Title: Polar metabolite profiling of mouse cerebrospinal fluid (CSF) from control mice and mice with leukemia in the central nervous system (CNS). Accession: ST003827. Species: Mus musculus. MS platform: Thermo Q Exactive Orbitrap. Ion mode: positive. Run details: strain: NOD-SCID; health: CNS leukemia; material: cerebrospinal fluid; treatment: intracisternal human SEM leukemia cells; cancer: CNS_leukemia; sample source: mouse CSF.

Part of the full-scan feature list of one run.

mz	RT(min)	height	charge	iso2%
212.055	8.21	1.4e6	-	-
262.128	8.21	1.2e6	-	-
159.076	8.21	1.1e6	-	-
248.123	8.21	4.9e5	-	-
157.049	8.21	4.3e5	-	-
281.133	8.21	3.5e5	-	-
175.060	8.21	3.2e5	-	-
175.079	8.21	2.7e5	-	-
316.102	8.23	2.2e6	-	-
291.118	8.23	1.6e6	-	-
354.082	8.23	1.5e6	-	-
300.164	8.23	1.4e6	-	-
127.039	8.23	1.1e6	-	-
303.118	8.23	1.0e6	-	-
158.092	8.23	9.3e5	-	-
211.107	8.23	9.1e5	-	-
167.154	8.23	8.0e5	-	-
237.108	8.23	7.3e5	-	-
176.055	8.23	7.1e5	-	-
202.180	8.23	5.6e5	-	-
316.063	8.23	5.0e5	-	-
266.114	8.23	4.3e5	-	-
174.095	8.23	4.2e5	-	-
372.091	8.23	4.0e5	-	-
320.144	8.23	3.5e5	-	-
182.165	8.23	3.3e5	-	-
371.107	8.23	2.7e5	-	-
271.092	8.26	1.9e6	-	-
163.079	8.26	8.6e5	-	-
287.075	8.26	6.6e5	-	-
277.089	8.26	4.8e5	-	-
168.076	8.26	3.9e5	-	-
289.139	8.26	3.7e5	-	-
420.113	8.26	2.6e5	-	-
286.103	8.29	1.3e6	-	-
307.095	8.29	6.0e5	-	-
149.026	8.29	3.9e5	-	-
86.096	8.29	3.6e5	-	-
165.058	8.29	3.5e5	-	-
224.076	8.31	1.8e6	-	-
269.133	8.31	4.9e5	-	-
275.159	8.31	3.7e5	-	-
279.089	8.31	3.0e5	-	-
338.144	8.34	7.2e5	-	-
151.079	8.34	5.4e5	-	-
264.107	8.36	2.3e6	-	-
289.150	8.36	6.7e5	-	-
261.144	8.36	4.7e5	-	-
90.091	8.39	1.7e6	-	-
247.128	8.39	1.6e6	-	-
343.160	8.39	6.8e5	-	-
157.097	8.39	6.8e5	-	-
168.113	8.39	4.4e5	-	-
163.071	8.39	4.1e5	-	-
302.105	8.39	3.8e5	-	-
335.144	8.39	3.3e5	-	-
114.111	8.39	2.9e5	-	-
74.098	8.39	2.9e5	-	-
203.058	8.42	1.9e6	-	-
243.047	8.42	7.7e5	-	-
176.128	8.42	5.6e5	-	-
375.082	8.42	5.3e5	-	-
144.138	8.42	4.3e5	-	-
346.160	8.42	3.7e5	-	-
209.055	8.42	2.9e5	-	-
413.081	8.42	2.7e5	-	-
148.087	8.42	2.5e5	-	-
403.133	8.42	2.5e5	-	-
203.056	8.44	2.4e6	-	-
102.128	8.44	2.0e6	-	-
174.087	8.44	1.7e6	-	-
109.039	8.44	1.4e6	-	-
279.118	8.44	1.2e6	-	-
347.088	8.44	9.7e5	-	-
258.096	8.44	8.1e5	-	-
186.053	8.44	7.8e5	-	-
203.079	8.44	7.8e5	-	-
235.100	8.44	7.0e5	-	-
216.050	8.44	6.8e5	-	-
208.071	8.44	5.6e5	-	-
266.123	8.44	4.2e5	-	-
155.010	8.44	3.7e5	-	-
167.037	8.44	3.1e5	-	-
464.139	8.44	2.9e5	-	-
178.061	8.44	2.9e5	-	-
123.055	8.47	2.4e6	-	-
204.063	8.47	1.9e6	-	-
149.034	8.47	1.8e6	-	-
247.057	8.47	1.6e6	-	-
168.042	8.47	4.7e5	-	-
247.139	8.47	4.5e5	-	-
185.064	8.50	7.5e5	-	-
98.096	8.50	3.7e5	-	-
196.060	8.52	1.2e6	-	-
202.988	8.52	6.4e5	-	-
268.081	8.52	5.8e5	-	-
306.014	8.52	2.7e5	-	-
286.091	8.55	9.8e5	-	-
278.134	8.55	8.4e5	-	-
254.069	8.55	7.5e5	-	-
